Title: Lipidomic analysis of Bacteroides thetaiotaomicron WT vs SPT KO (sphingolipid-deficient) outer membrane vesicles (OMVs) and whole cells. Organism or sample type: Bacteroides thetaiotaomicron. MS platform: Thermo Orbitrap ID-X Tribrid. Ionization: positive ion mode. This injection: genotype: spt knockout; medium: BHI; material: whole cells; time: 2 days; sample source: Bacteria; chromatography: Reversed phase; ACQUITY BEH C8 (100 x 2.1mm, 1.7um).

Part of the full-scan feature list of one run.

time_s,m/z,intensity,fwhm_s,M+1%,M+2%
672,709.493,1.4e5,13,52,-
672,510.855,8.4e4,142,-,-
672,723.509,6.3e4,17,60,-
672,931.730,5.8e4,4,77,-
672,452.358,4.6e4,34,-,-
673,458.348,1.7e5,42,-,-
673,370.295,7.0e4,42,-,-
673,475.297,6.3e4,45,-,-
674,397.295,6.7e4,37,-,-
674,773.663,9.3e4,5,52,-
674,572.826,8.5e4,99,-,-
674,768.708,8.2e4,6,52,-
675,773.485,1.3e5,16,59,-
675,768.530,1.1e5,15,59,-
675,1160.342,4.8e4,2,85,-
676,1295.365,7.4e4,3,127,94
676,1162.342,5.8e4,2,-,-
676,1294.364,5.8e4,2,-,-
676,1026.320,5.4e4,2,79,65
676,542.871,4.8e4,48,-,-
677,564.827,8.2e4,94,37,-
678,1070.329,5.6e4,2,-,-
678,846.293,9.5e4,2,81,51
678,1232.909,8.4e4,10,-,-
678,600.798,7.3e4,53,-,-
679,336.913,4.2e4,19,-,-
679,811.679,5.6e4,4,52,-
679,232.928,5.4e4,11,-,-
679,1248.932,5.3e4,9,87,-
679,466.374,4.8e4,38,-,-
680,637.306,1.1e5,177,-,-
680,626.797,1.0e5,100,-,-
680,1231.905,1.0e5,9,-,-
680,806.724,4.5e4,4,-,-
680,474.884,1.1e5,202,-,-
680,945.746,1.9e5,2,66,21
680,940.791,9.3e4,2,78,-
680,943.729,4.7e4,5,-,-
681,413.266,4.6e4,47,-,-
681,944.734,5.5e4,5,-,-
681,863.535,1.0e5,16,-,-
681,799.679,9.6e4,4,56,-
682,787.679,1.1e5,6,-,-
682,794.724,7.0e4,4,77,-
682,816.752,4.5e4,5,-,-
682,866.730,4.2e4,9,-,-
682,406.896,1.7e5,304,-,-
683,782.724,9.1e4,6,56,-
683,460.868,1.6e5,119,-,-
683,788.682,6.2e4,5,-,-
683,594.781,4.2e4,107,-,-
684,597.808,4.6e4,3,-,-
684,864.537,6.7e4,18,-,-
685,789.688,1.3e5,3,40,-
685,784.733,9.5e4,3,50,-
686,360.865,1.2e5,188,-,-
686,901.726,5.9e4,4,64,-
686,896.771,5.3e4,3,-,-
686,1187.879,4.5e4,13,-,-
687,688.768,8.3e4,62,-,-
687,694.785,7.7e4,80,-,-
687,892.730,4.8e4,27,-,-
687,440.872,4.5e4,82,-,-
688,730.756,5.4e4,14,-,-
688,528.856,5.9e4,32,-,-
688,825.695,8.7e4,4,-,-
688,820.740,6.2e4,7,75,-
689,813.695,8.4e4,4,65,-
689,232.928,6.2e4,6,-,-
690,808.739,7.0e4,4,58,-
690,496.839,1.2e5,85,-,-
690,802.650,2.2e5,3,65,17
691,699.791,4.3e4,8,-,-
691,798.744,6.3e4,22,63,-
692,590.426,4.8e4,28,-,-
692,801.695,1.7e5,5,48,19
692,1245.920,1.2e5,11,80,-
692,504.838,9.5e4,158,-,-
692,802.787,4.6e4,13,-,-
692,796.739,1.5e5,5,52,-
692,886.713,4.6e4,10,-,-
692,846.755,4.2e4,10,-,-
693,877.726,1.0e5,3,70,-
693,872.771,8.6e4,3,65,-
693,1283.867,4.7e4,7,-,-
694,642.437,4.6e4,7,-,-
694,789.689,4.3e4,2,-,-
694,1262.946,5.6e4,11,-,-
694,226.952,8.9e4,86,-,-
694,232.928,7.0e4,4,-,-
694,1368.381,5.9e4,2,118,90
694,672.829,5.2e4,35,-,-
694,413.866,4.2e4,9,-,-
695,851.709,6.3e4,7,54,-
695,296.898,5.1e4,28,-,-
695,736.774,4.7e4,2,-,-
695,834.755,5.5e4,5,-,-
696,756.755,9.6e4,74,-,-
696,276.938,6.5e4,132,-,-
696,839.710,6.3e4,5,-,-
696,427.282,4.2e4,61,-,-
696,668.785,6.4e4,6,-,-
696,762.773,5.3e4,38,-,-
696,669.787,5.1e4,34,-,-
696,237.079,4.2e4,22,-,-
696,1235.362,4.2e4,2,-,-
697,665.461,4.5e4,47,-,-
697,426.856,5.2e4,97,-,-
697,341.883,4.4e4,25,-,-
698,392.881,1.8e5,215,-,-
698,327.078,4.7e4,79,-,-
698,1263.950,4.5e4,12,-,-
698,827.710,1.2e5,4,64,-
698,903.741,1.1e5,4,66,34
698,822.755,9.3e4,4,82,-
698,1144.348,5.1e4,2,-,-
698,1146.346,4.7e4,2,-,-
698,745.775,4.6e4,4,-,-
699,338.909,2.5e5,304,-,-
699,898.786,7.6e4,5,79,-
699,232.928,7.2e4,4,-,-
699,560.831,4.8e4,17,-,-
699,918.729,4.4e4,13,-,-
699,655.805,4.6e4,5,-,-
699,926.728,4.5e4,14,-,-
699,420.912,6.9e4,72,-,-
700,645.558,5.1e4,2,-,-
700,830.763,4.6e4,7,-,-
700,553.844,4.5e4,4,-,-
701,810.755,1.6e5,4,40,34
701,815.710,1.5e5,4,50,-
701,270.921,2.4e5,303,-,-
701,490.822,1.1e5,149,-,-
701,678.479,4.4e4,12,-,-
702,256.906,2.5e5,301,-,-
702,853.726,1.3e5,6,51,-
702,848.771,8.0e4,7,63,-
702,742.798,4.8e4,33,-,-
702,558.810,1.3e5,113,-,-
702,1202.898,7.4e4,10,-,-
703,1218.921,6.6e4,8,77,-
703,920.312,6.4e4,2,-,-
703,877.683,6.1e4,3,85,-
703,838.759,4.7e4,37,-,-
703,751.769,4.3e4,7,-,-
703,872.728,5.2e4,3,86,84
703,662.788,4.8e4,11,-,-
703,587.818,4.8e4,11,-,-
704,563.815,4.3e4,10,-,-
704,1201.894,9.0e4,12,-,-
704,232.928,8.4e4,11,-,-
704,539.829,4.9e4,49,-,-
704,413.866,4.4e4,11,-,-
705,597.809,5.2e4,7,-,-
705,730.776,4.2e4,6,-,-
706,879.742,2.2e5,3,66,25
706,352.925,1.1e5,296,-,-
706,1259.936,1.0e5,12,75,-
706,836.770,5.4e4,4,-,-
706,514.899,5.3e4,30,-,-
706,874.786,1.4e5,4,82,23
706,841.727,5.8e4,6,-,-
706,842.729,5.8e4,3,-,-
707,1276.963,4.7e4,9,-,-
707,640.813,7.5e4,94,-,-
707,628.818,4.9e4,6,-,-
707,971.767,4.7e4,9,-,-
708,311.940,5.3e4,31,-,-
708,830.764,4.3e4,6,-,-
709,641.816,5.2e4,26,-,-
709,695.786,5.1e4,6,-,-
709,634.452,4.6e4,17,-,-
709,620.780,9.4e4,71,-,-
709,665.796,6.2e4,19,-,-
709,717.776,4.8e4,14,-,-
709,597.809,4.8e4,16,-,-
709,683.782,4.8e4,9,-,-
709,745.774,4.2e4,7,-,-
710,829.726,2.4e5,3,50,19
710,601.799,4.7e4,33,-,-
710,286.274,4.2e4,6,-,-
710,824.770,1.9e5,3,51,22
710,906.584,7.3e4,17,-,-
710,606.823,6.1e4,4,-,-
710,655.335,4.4e4,6,-,-
710,436.851,6.6e4,196,-,-
710,615.816,4.5e4,17,-,-
711,905.757,2.0e5,3,71,22
711,905.582,9.8e4,21,-,-
711,900.802,1.5e5,3,64,-
712,1351.373,5.0e4,9,124,-
712,232.928,7.9e4,6,-,-
712,444.888,4.5e4,13,-,-
713,1444.402,7.3e4,2,94,-
713,920.711,4.6e4,2,-,-
713,1443.403,4.6e4,2,-,-
713,639.797,4.2e4,5,-,-
714,631.803,6.6e4,26,-,-
714,1350.372,5.2e4,7,-,-
714,907.583,5.0e4,13,-,-
